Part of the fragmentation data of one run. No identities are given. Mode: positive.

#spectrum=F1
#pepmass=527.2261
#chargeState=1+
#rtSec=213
m/z,height
153.042,13.7
161.024,5.7
171.042,11.8
313.120,12.4
331.135,21.7
349.151,50.3
467.339,4.8
491.337,8.1
508.592,8.5
509.273,100.0
510.270,16.9

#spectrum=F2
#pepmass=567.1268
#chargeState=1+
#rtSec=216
m/z,height
337.216,4.3
436.419,5.6
453.453,4.6
454.300,33.3
468.312,10.6
479.268,4.3
499.342,6.2
506.400,6.4
507.256,11.8
509.300,4.9
511.340,4.0
521.435,5.0
522.335,4.6
523.273,4.7
530.318,5.0
531.349,15.3
532.308,3.6
535.313,5.3
539.396,7.1
548.321,30.6
549.323,100.0
550.287,13.9

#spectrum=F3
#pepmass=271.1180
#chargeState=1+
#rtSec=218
m/z,height
109.087,3.8
143.166,3.6
171.084,5.0
173.032,3.3
187.011,8.1
193.102,4.2
197.092,8.5
201.156,10.4
203.173,4.4
211.096,13.0
213.156,7.0
215.166,7.4
225.181,17.2
226.065,5.1
227.156,7.6
229.177,17.0
235.188,19.2
239.057,6.1
243.126,33.8
252.203,6.5
253.119,100.0
254.205,17.9

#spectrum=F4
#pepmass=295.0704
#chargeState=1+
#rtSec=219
m/z,height
149.036,7.6
239.091,4.8
249.127,4.3
259.152,10.3
260.197,4.0
276.239,6.4
277.119,100.0
278.137,19.6

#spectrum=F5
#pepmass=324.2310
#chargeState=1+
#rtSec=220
m/z,height
221.077,12.3
222.052,13.0
236.168,3.2
251.122,3.6
263.232,3.3
264.120,3.2
266.245,4.2
278.207,6.4
279.262,3.6
282.137,3.3
287.218,3.4
288.237,10.4
289.249,5.7
292.168,18.1
293.734,7.1
296.348,4.2
305.184,8.9
306.193,100.0
307.191,43.9
310.277,3.5

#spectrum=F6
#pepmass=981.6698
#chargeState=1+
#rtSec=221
m/z,height
369.294,3.8
482.367,9.8
511.363,3.7
553.374,7.4
595.437,17.8
613.493,4.9
624.408,13.3
666.491,20.4
709.568,4.4
737.522,84.8
738.508,4.2
755.529,7.5
850.603,100.0
851.660,6.5
963.653,14.2

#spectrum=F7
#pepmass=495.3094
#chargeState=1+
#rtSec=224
m/z,height
109.101,10.4
133.101,16.0
135.117,22.1
287.128,7.4
323.236,8.5
325.180,9.4
337.178,6.7
341.174,11.2
343.190,14.8
351.229,7.2
375.231,8.7
391.226,8.5
393.241,32.7
409.237,12.2
411.252,22.1
421.236,9.9
435.252,7.2
439.206,9.1
449.304,8.6
459.290,30.7
477.300,70.5
495.312,100.0

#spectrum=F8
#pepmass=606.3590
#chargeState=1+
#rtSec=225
m/z,height
168.099,3.6
295.086,9.4
309.116,5.6
390.310,4.0
394.244,14.0
408.237,19.7
462.264,4.2
479.352,4.0
492.670,3.4
493.327,35.4
507.301,100.0
521.268,12.5
530.320,31.2
535.316,26.1
561.375,18.5
571.381,8.7
578.355,73.7
587.423,4.3
588.390,35.0
589.363,13.5

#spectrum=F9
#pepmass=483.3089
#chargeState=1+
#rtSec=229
m/z,height
107.085,14.8
121.101,12.9
133.101,33.9
135.117,61.0
225.075,29.9
243.174,22.4
275.127,14.2
313.179,12.2
329.174,19.9
339.194,15.8
341.174,15.9
377.245,14.0
379.226,17.1
391.226,18.6
395.257,35.8
397.237,28.2
409.236,20.3
415.247,20.9
429.278,14.8
447.289,63.9
465.299,100.0
483.312,84.0

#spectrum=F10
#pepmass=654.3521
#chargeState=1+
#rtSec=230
m/z,height
312.115,80.6
313.181,9.4
326.260,4.9
507.387,5.6
513.354,4.6
514.241,4.3
541.451,6.6
568.454,3.8
570.311,8.8
586.405,7.2
591.280,4.0
594.268,8.8
596.388,4.0
598.322,4.2
610.457,6.0
618.399,10.3
619.386,9.0
622.103,5.0
626.484,11.0
636.322,100.0
637.410,33.3
645.090,7.7

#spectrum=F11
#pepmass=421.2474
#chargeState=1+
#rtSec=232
m/z,height
301.216,5.0
319.226,3.1
352.190,2.4
367.262,2.2
385.273,11.3
403.283,67.0
421.249,100.0

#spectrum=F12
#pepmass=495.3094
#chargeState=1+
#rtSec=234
m/z,height
109.101,9.6
133.101,18.3
135.117,25.5
289.142,8.8
323.236,9.6
325.179,11.8
341.174,14.0
343.190,19.5
351.229,9.1
375.232,11.5
381.241,11.9
391.226,8.6
393.241,39.1
407.257,8.8
409.237,12.7
411.252,28.8
421.236,9.9
439.206,9.2
449.305,9.9
459.289,30.8
477.300,82.6
495.312,100.0

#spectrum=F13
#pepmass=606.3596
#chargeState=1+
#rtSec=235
m/z,height
267.119,3.5
295.062,14.3
394.194,20.1
408.245,9.7
422.119,3.5
462.282,4.5
479.319,5.3
493.285,49.1
506.487,5.3
507.325,100.0
521.289,16.6
530.313,14.9
535.315,26.6
546.278,3.9
547.253,8.3
561.360,17.2
570.394,4.3
571.453,9.7
578.373,74.3
587.510,6.5
588.397,44.0
589.328,14.3

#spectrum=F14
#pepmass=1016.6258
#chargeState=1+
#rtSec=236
m/z,height
592.325,5.1
643.376,33.2
661.403,100.0
675.428,4.0
851.635,6.6
998.594,46.2
999.600,4.3

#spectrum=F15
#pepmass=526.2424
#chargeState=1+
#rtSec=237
m/z,height
323.092,9.6
407.168,12.6
425.047,8.5
508.582,23.1
509.250,100.0

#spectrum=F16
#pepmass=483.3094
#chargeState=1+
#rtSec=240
m/z,height
107.085,12.3
121.101,12.5
133.101,19.2
135.117,48.0
225.075,22.5
243.174,17.9
275.128,11.6
327.195,13.0
329.174,16.6
339.194,15.0
341.174,12.9
347.184,11.4
379.226,12.4
391.226,17.5
395.257,35.5
397.237,22.3
409.237,17.4
415.247,19.8
429.279,14.2
447.289,59.7
465.299,100.0
483.312,94.2

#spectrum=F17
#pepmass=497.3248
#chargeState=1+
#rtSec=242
m/z,height
133.101,26.2
135.116,58.5
147.080,27.6
239.091,40.5
243.174,24.1
289.143,21.0
327.194,16.9
339.194,18.4
343.190,22.0
345.205,13.9
355.190,18.3
377.245,17.9
383.258,14.4
393.241,14.7
395.257,41.3
405.242,21.9
411.252,29.7
423.252,23.2
429.263,21.6
461.304,62.2
479.315,100.0
497.330,78.6

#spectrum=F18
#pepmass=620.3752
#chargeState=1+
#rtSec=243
m/z,height
281.137,4.4
295.086,8.9
309.120,11.5
390.249,4.5
394.177,6.2
408.235,28.8
422.221,10.5
425.287,5.4
436.184,4.2
462.303,4.5
479.299,6.5
483.414,5.1
507.283,100.0
521.268,98.3
535.296,24.8
544.353,47.6
549.242,19.2
575.371,22.7
584.417,4.1
592.369,95.4
602.380,37.3
603.391,6.4

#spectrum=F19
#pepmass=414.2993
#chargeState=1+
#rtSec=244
m/z,height
329.116,5.8
330.153,5.6
344.200,3.4
346.196,5.0
354.142,5.1
357.152,5.5
358.235,8.8
378.213,3.2
379.201,6.8
386.216,6.1
395.241,38.0
396.194,100.0
397.190,22.6

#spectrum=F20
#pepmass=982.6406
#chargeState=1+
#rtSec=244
m/z,height
173.128,13.3
201.123,23.1
296.196,31.4
310.217,13.8
314.207,24.3
328.247,24.1
338.232,13.5
356.243,27.9
397.243,26.7
409.280,13.5
425.264,56.2
427.289,14.4
443.274,15.8
478.301,19.1
496.312,29.2
510.358,27.4
538.347,44.2
556.359,14.6
581.403,15.5
591.385,45.5
609.396,100.0
627.406,25.9

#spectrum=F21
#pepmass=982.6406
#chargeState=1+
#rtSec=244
m/z,height
558.386,4.2
609.428,25.1
627.435,100.0
851.624,4.2
964.624,20.3

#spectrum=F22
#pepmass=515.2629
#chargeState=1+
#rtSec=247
m/z,height
147.021,5.2
153.025,8.7
162.995,3.8
171.005,4.8
299.113,5.5
315.151,3.5
317.128,7.6
333.136,13.0
335.138,37.0
351.146,23.1
447.323,4.0
455.274,3.1
463.226,3.4
479.248,31.7
497.280,100.0
498.314,4.0

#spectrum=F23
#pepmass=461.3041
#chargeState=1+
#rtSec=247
m/z,height
307.213,3.6
321.189,18.0
325.175,4.4
327.284,3.3
335.194,3.6
339.170,4.2
341.215,6.0
359.268,8.8
375.197,3.2
377.205,24.5
379.189,3.0
391.188,7.4
393.197,4.7
401.198,3.0
405.242,19.3
407.354,5.2
415.247,5.7
419.268,13.9
425.306,22.4
433.261,14.0
443.269,100.0
444.287,4.6

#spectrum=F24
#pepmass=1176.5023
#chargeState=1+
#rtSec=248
m/z,height
661.295,3.8
662.430,7.3
782.802,3.9
796.466,3.3
860.661,3.6
900.328,3.1
926.358,4.8
946.764,3.8
1004.565,6.6
1008.765,3.8
1057.570,4.5
1088.571,3.7
1090.677,6.2
1092.588,4.2
1108.549,4.5
1116.652,7.0
1120.256,4.3
1132.754,6.1
1140.575,13.5
1144.637,12.7
1158.629,100.0
1159.707,7.1

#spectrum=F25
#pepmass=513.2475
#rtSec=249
m/z,height
147.060,4.6
153.071,4.9
171.055,3.3
299.149,3.1
313.170,4.1
331.154,4.3
335.208,20.8
349.143,23.4
445.263,4.0
459.308,3.3
477.297,17.2
495.295,100.0

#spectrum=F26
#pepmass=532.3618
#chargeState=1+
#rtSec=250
m/z,height
175.061,9.1
291.190,3.6
336.256,7.2
349.259,3.1
367.204,3.5
368.198,7.1
433.253,4.0
445.375,3.6
446.308,7.5
464.327,7.1
469.323,3.1
472.299,12.7
474.313,3.0
478.354,6.2
479.407,4.2
487.336,3.6
496.312,15.7
497.276,15.3
504.322,9.9
514.299,100.0
515.298,25.9
523.626,3.1

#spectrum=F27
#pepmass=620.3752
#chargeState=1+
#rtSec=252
m/z,height
168.014,4.5
295.108,12.4
309.177,6.0
390.204,5.2
394.218,8.0
408.198,26.4
422.243,7.4
425.295,3.8
436.292,5.4
476.382,4.2
479.289,4.7
483.387,5.3
493.386,3.1
507.287,100.0
521.311,76.7
535.336,28.8
544.448,20.0
549.275,19.9
575.393,18.2
592.375,88.5
602.367,24.4
620.384,23.3

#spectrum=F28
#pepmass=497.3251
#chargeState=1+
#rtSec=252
m/z,height
99.080,15.4
107.085,16.1
133.101,33.0
135.116,57.1
147.080,24.4
239.091,44.7
243.174,24.9
289.142,20.0
327.195,16.1
339.194,21.4
343.190,21.9
355.190,19.2
361.200,15.6
377.246,18.7
395.257,47.3
405.242,20.8
411.252,33.3
423.252,23.8
429.262,22.4
461.304,64.7
479.315,100.0
497.328,78.9

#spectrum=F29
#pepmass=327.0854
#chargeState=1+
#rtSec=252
m/z,height
185.104,4.0
195.064,3.2
226.994,11.5
243.126,3.1
251.010,9.1
253.154,4.8
257.145,4.1
267.173,8.2
269.078,3.4
271.077,9.1
281.173,7.9
285.072,11.4
291.207,9.6
295.164,4.3
299.071,9.8
308.162,22.0
309.114,100.0
310.112,11.3
312.979,16.9

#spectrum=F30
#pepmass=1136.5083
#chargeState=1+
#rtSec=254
m/z,height
240.955,51.6
326.968,100.0
345.091,57.1
411.786,11.9
413.002,79.6
431.151,91.7
499.028,93.8
517.259,78.1
584.509,31.1
585.239,76.7
603.236,88.6
670.647,32.1
671.418,71.6
689.266,76.7
756.541,24.8
757.384,41.8
775.460,35.9
843.342,37.4
861.404,21.2
1100.673,11.2
1118.675,73.5
1119.578,27.1

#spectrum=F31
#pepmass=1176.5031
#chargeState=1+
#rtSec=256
m/z,height
245.132,4.1
636.586,7.2
658.569,6.8
662.428,9.2
722.492,6.6
781.561,4.1
829.265,5.1
885.434,4.1
914.621,4.2
938.849,5.3
944.880,5.0
1023.553,4.4
1027.103,5.2
1044.894,6.6
1116.589,14.7
1124.149,4.9
1133.676,8.1
1138.891,11.8
1140.785,15.7
1144.689,19.3
1158.734,100.0
1159.999,5.7

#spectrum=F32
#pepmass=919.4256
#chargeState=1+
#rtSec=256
m/z,height
572.312,3.1
825.422,3.7
843.556,4.7
847.500,3.1
850.586,3.9
851.354,3.6
859.394,11.3
861.591,8.1
875.622,6.0
883.478,20.3
887.689,7.9
891.430,3.2
900.539,5.2
901.495,100.0
902.571,10.8

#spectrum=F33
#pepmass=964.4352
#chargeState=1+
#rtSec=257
m/z,height
155.070,100.0
173.080,4.6
241.106,10.7
259.117,4.8

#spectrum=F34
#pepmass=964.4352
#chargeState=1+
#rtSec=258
m/z,height
240.932,60.8
259.044,17.5
326.982,78.1
345.100,53.7
412.973,61.1
431.114,81.2
497.788,7.7
499.077,64.1
517.155,100.0
585.168,52.7
603.186,91.2
670.618,17.1
671.295,31.3
689.243,68.3
757.308,24.8
775.346,19.4
843.244,13.2
861.409,10.4
928.671,11.9
945.801,8.2
946.610,29.0
947.476,50.2

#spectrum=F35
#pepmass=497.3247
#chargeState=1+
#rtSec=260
m/z,height
107.085,16.1
133.101,25.8
135.116,61.8
145.064,20.1
147.080,37.8
239.091,37.3
243.174,20.3
289.142,20.0
339.195,17.8
343.189,20.0
345.205,16.1
355.189,15.2
377.245,17.0
393.240,15.2
395.257,48.2
405.242,20.7
411.252,26.9
423.251,23.9
429.263,26.1
461.305,69.0
479.315,100.0
497.328,86.5

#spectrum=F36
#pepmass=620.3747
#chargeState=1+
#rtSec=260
m/z,height
167.977,5.3
295.065,14.0
309.035,4.4
390.224,7.1
394.247,9.9
408.174,25.4
422.129,7.9
425.294,4.3
436.330,5.6
479.350,7.2
483.348,4.8
506.600,6.9
507.279,100.0
521.277,77.3
535.277,34.5
544.300,14.4
549.318,19.6
575.341,20.6
585.420,4.8
592.357,92.4
602.343,48.2
603.262,6.9

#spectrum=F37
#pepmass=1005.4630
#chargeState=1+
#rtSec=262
m/z,height
589.611,4.9
590.446,5.4
815.986,5.3
847.658,4.4
892.557,4.1
919.442,4.8
929.613,5.3
936.601,11.2
937.526,5.5
943.359,6.8
945.360,8.5
947.583,6.7
961.453,5.5
969.489,21.1
970.612,4.1
972.036,4.2
972.904,9.2
973.793,9.2
977.864,6.6
986.715,31.2
987.543,100.0
988.484,18.7

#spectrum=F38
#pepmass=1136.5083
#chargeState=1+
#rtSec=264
m/z,height
240.985,45.5
327.007,91.3
345.052,66.3
412.948,84.1
431.166,79.2
498.485,24.2
499.161,65.7
517.228,87.7
584.410,22.7
585.202,73.6
603.285,100.0
670.695,31.8
671.367,45.5
689.226,72.1
756.413,21.0
757.349,52.1
775.381,33.9
843.373,31.1
861.479,16.7
929.417,11.6
1118.571,20.7
1119.463,34.8

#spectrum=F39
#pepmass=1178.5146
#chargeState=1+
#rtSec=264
m/z,height
436.434,5.7
499.117,8.1
599.381,54.6
750.512,8.5
762.559,5.6
1015.460,21.8
1076.558,5.4
1092.458,6.5
1109.678,6.2
1110.669,8.6
1118.143,10.7
1134.780,9.5
1135.902,7.5
1142.074,5.5
1145.893,5.4
1146.834,6.8
1148.427,8.3
1150.942,8.5
1159.993,8.1
1160.770,100.0
1161.721,11.6
1172.332,7.5

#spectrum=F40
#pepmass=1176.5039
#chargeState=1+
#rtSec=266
m/z,height
549.362,17.4
615.160,13.8
645.395,21.5
668.481,16.7
718.561,13.5
776.571,11.3
784.586,16.7
818.842,20.8
832.592,18.1
883.028,11.7
892.697,31.9
906.488,24.6
939.596,38.9
1000.563,19.2
1029.533,18.8
1110.967,26.0
1122.935,12.0
1127.028,17.7
1127.655,15.4
1132.497,14.6
1142.769,13.0
1158.812,100.0

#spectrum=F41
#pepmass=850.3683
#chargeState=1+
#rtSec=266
m/z,height
327.042,10.5
489.189,4.9
507.275,3.3
535.357,4.1
571.299,28.2
599.544,8.0
627.427,8.5
736.360,4.3
737.524,7.1
778.559,7.4
782.530,3.3
790.541,3.1
792.422,7.2
796.392,4.3
805.624,3.3
806.480,7.5
814.654,20.4
815.426,16.6
818.613,5.3
822.652,3.9
832.505,100.0
833.458,40.2

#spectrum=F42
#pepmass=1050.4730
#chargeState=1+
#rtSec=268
m/z,height
241.009,66.4
258.997,15.3
326.940,88.4
345.190,68.6
412.942,100.0
431.165,90.9
497.933,9.1
499.175,66.3
517.203,84.2
583.795,10.9
585.076,52.9
603.272,71.9
670.774,27.1
671.378,33.9
689.224,61.9
757.090,40.5
775.263,52.7
843.088,26.7
861.376,10.1
947.404,13.0
1032.576,22.0
1033.548,55.7

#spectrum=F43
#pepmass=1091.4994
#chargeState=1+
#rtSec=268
m/z,height
721.224,6.9
725.539,4.5
765.527,4.5
793.465,3.7
812.235,4.5
829.614,3.9
867.374,4.3
895.894,3.9
910.339,4.3
931.810,4.4
961.630,4.8
977.688,4.6
1003.615,6.9
1019.716,5.6
1022.807,5.7
1031.604,6.2
1033.571,7.1
1047.702,9.7
1055.542,14.0
1059.821,6.4
1073.620,100.0
1075.079,5.5

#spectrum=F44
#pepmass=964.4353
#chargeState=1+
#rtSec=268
m/z,height
155.070,100.0
173.080,3.8
241.106,10.6
259.117,4.5

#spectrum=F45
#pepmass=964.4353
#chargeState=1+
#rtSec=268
m/z,height
240.959,44.6
259.144,13.2
327.155,64.2
345.122,43.5
413.033,58.4
431.123,79.9
498.590,14.4
499.281,41.3
517.199,100.0
584.268,15.7
585.217,55.8
603.243,81.1
670.720,18.6
671.353,30.4
689.371,61.4
757.083,29.1
775.295,23.2
843.238,12.5
861.403,12.2
928.548,11.7
946.643,78.9
947.476,65.8

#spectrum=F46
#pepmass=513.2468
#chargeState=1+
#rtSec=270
m/z,height
147.025,7.0
153.054,9.0
171.025,5.3
299.124,5.4
313.114,4.1
317.179,4.8
331.121,6.9
335.165,40.1
349.148,39.6
477.288,9.1
495.251,100.0

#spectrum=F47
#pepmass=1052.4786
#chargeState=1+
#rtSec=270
m/z,height
240.909,75.5
327.057,70.7
328.064,49.3
345.116,60.1
413.034,59.4
414.155,43.7
431.097,63.0
432.165,56.9
499.308,57.8
500.274,50.5
518.211,66.7
586.255,47.7
587.271,48.1
604.244,86.6
605.297,55.1
671.315,53.5
672.329,52.3
690.308,47.6
691.370,55.8
777.354,54.3
1034.761,100.0
1035.609,68.0

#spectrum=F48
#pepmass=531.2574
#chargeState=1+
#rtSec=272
m/z,height
111.080,3.3
123.080,10.6
133.028,12.5
147.080,100.0
153.091,12.1
171.101,3.7
179.070,48.1
247.144,4.4
284.196,3.1
332.197,3.5
333.200,4.0
347.215,3.0
477.301,3.8
495.311,3.4

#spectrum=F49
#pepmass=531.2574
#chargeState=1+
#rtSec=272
m/z,height
147.014,3.4
153.052,6.8
317.143,3.8
335.160,11.4
367.112,12.5
429.268,3.2
431.286,4.2
432.234,6.6
445.282,3.3
459.300,3.4
463.136,7.2
471.185,4.1
477.242,6.5
479.334,3.3
485.304,3.4
495.256,21.4
497.373,3.7
502.324,3.6
503.363,9.7
512.594,9.7
513.294,100.0
514.261,4.2

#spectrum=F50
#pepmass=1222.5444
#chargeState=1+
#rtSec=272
m/z,height
240.904,27.9
327.019,74.1
345.145,41.2
412.952,76.0
431.211,68.1
498.126,15.5
499.183,82.2
517.244,58.3
584.701,32.1
585.343,54.9
603.265,70.9
671.054,100.0
689.331,43.5
756.741,22.9
757.456,42.2
775.304,34.6
842.453,15.2
843.368,29.4
861.355,14.1
929.490,11.6
1204.626,29.6
1205.548,13.0

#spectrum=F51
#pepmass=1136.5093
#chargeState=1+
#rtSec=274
m/z,height
240.924,63.3
259.034,16.5
327.057,98.9
345.127,48.6
412.052,12.1
413.081,81.7
431.146,89.6
499.087,92.6
517.216,88.7
584.045,16.9
585.106,93.6
603.259,100.0
670.673,13.6
671.354,60.9
689.344,74.0
757.180,60.2
775.351,49.2
842.604,12.1
843.419,27.3
861.319,20.1
1118.773,13.4
1119.540,33.3

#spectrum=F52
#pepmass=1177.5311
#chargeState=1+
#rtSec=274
m/z,height
580.379,10.0
631.529,9.3
664.863,13.7
692.352,9.0
722.391,9.4
752.453,13.7
772.278,16.0
806.629,16.0
894.379,12.6
913.412,10.7
936.826,9.9
1022.007,9.6
1046.383,14.0
1094.582,11.1
1102.633,9.4
1106.021,13.1
1134.184,12.3
1143.058,12.6
1143.903,13.2
1146.873,9.4
1160.813,100.0
1161.764,50.5

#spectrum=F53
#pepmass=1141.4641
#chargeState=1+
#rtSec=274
m/z,height
195.062,0.5
281.099,2.8
367.135,5.7
453.172,9.0
539.209,12.1
625.246,14.4
711.282,14.5
797.318,12.2
883.356,10.9
969.391,9.3
1055.429,9.1
1141.464,100.0

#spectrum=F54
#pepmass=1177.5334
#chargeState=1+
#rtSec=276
m/z,height
241.113,26.5
345.155,31.3
490.008,30.7
517.268,30.5
568.278,44.0
572.399,28.1
578.528,29.1
585.360,35.5
588.651,53.0
689.440,33.9
737.443,25.9
827.569,31.5
864.847,32.4
875.864,26.0
887.546,27.7
941.552,29.6
992.824,43.1
1047.150,50.6
1117.836,30.6
1131.691,24.3
1150.459,32.0
1159.731,100.0

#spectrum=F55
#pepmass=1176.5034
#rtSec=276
m/z,height
471.181,17.9
473.243,8.5
549.816,10.0
698.352,11.3
721.523,8.6
888.096,7.4
964.058,7.4
964.844,10.8
977.529,12.6
994.856,8.8
1010.288,12.6
1046.139,8.9
1062.958,11.5
1067.515,10.8
1108.659,9.1
1116.530,14.5
1132.562,10.6
1133.790,10.4
1140.738,10.7
1144.547,29.8
1148.793,10.9
1158.689,100.0

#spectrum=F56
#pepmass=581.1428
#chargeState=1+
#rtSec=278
m/z,height
427.049,3.6
445.150,4.6
457.213,4.0
479.220,6.8
493.164,7.1
495.255,7.7
497.345,4.8
499.198,3.6
505.859,16.9
507.054,4.3
511.194,4.9
513.283,19.8
521.252,7.0
535.322,4.8
536.342,3.7
537.378,6.7
544.338,4.2
545.397,18.7
549.327,12.3
562.308,27.0
563.326,100.0
564.319,5.9

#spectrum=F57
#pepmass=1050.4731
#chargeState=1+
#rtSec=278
m/z,height
240.949,51.3
327.161,50.8
345.103,49.9
412.174,17.6
413.037,45.1
431.096,62.0
497.887,12.4
499.148,59.4
517.180,59.4
584.648,12.9
585.256,57.8
603.324,69.9
670.650,15.4
671.384,42.5
689.212,64.6
757.329,26.7
775.419,28.7
843.400,17.6
1006.511,14.3
1014.538,15.2
1032.568,100.0
1033.396,87.4

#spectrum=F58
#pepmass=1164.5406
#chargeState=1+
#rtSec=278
m/z,height
240.863,42.4
258.991,11.1
326.954,100.0
345.101,49.2
412.360,18.8
413.202,62.3
431.062,58.9
497.813,8.0
499.092,47.7
517.243,51.3
584.257,8.3
585.252,41.0
603.194,46.9
670.772,15.6
671.397,16.1
689.317,24.2
757.242,16.7
775.359,9.0
843.487,6.5
1119.466,7.0
1128.675,7.1
1146.586,40.1

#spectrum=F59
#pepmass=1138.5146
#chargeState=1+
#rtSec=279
m/z,height
155.070,100.0
156.073,25.9
241.107,10.2
259.117,3.6

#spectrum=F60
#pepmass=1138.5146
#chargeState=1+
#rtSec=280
m/z,height
241.005,54.5
326.980,100.0
345.146,35.4
413.114,48.8
414.210,52.6
431.235,48.9
499.349,49.7
500.299,47.4
501.243,41.2
517.306,48.6
518.254,51.7
519.311,39.8
584.969,45.6
586.172,58.3
587.161,41.3
603.396,39.7
604.394,50.7
605.376,50.1
671.444,39.6
672.299,40.6
689.245,40.4
690.262,44.6

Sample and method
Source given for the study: soil microbial community
MS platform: LTQ Orbitrap Velos Pro
Study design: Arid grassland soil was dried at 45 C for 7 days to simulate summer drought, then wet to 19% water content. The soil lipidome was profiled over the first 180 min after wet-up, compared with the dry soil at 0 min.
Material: arid grassland soil
Time: 10 min after wet-up
Method: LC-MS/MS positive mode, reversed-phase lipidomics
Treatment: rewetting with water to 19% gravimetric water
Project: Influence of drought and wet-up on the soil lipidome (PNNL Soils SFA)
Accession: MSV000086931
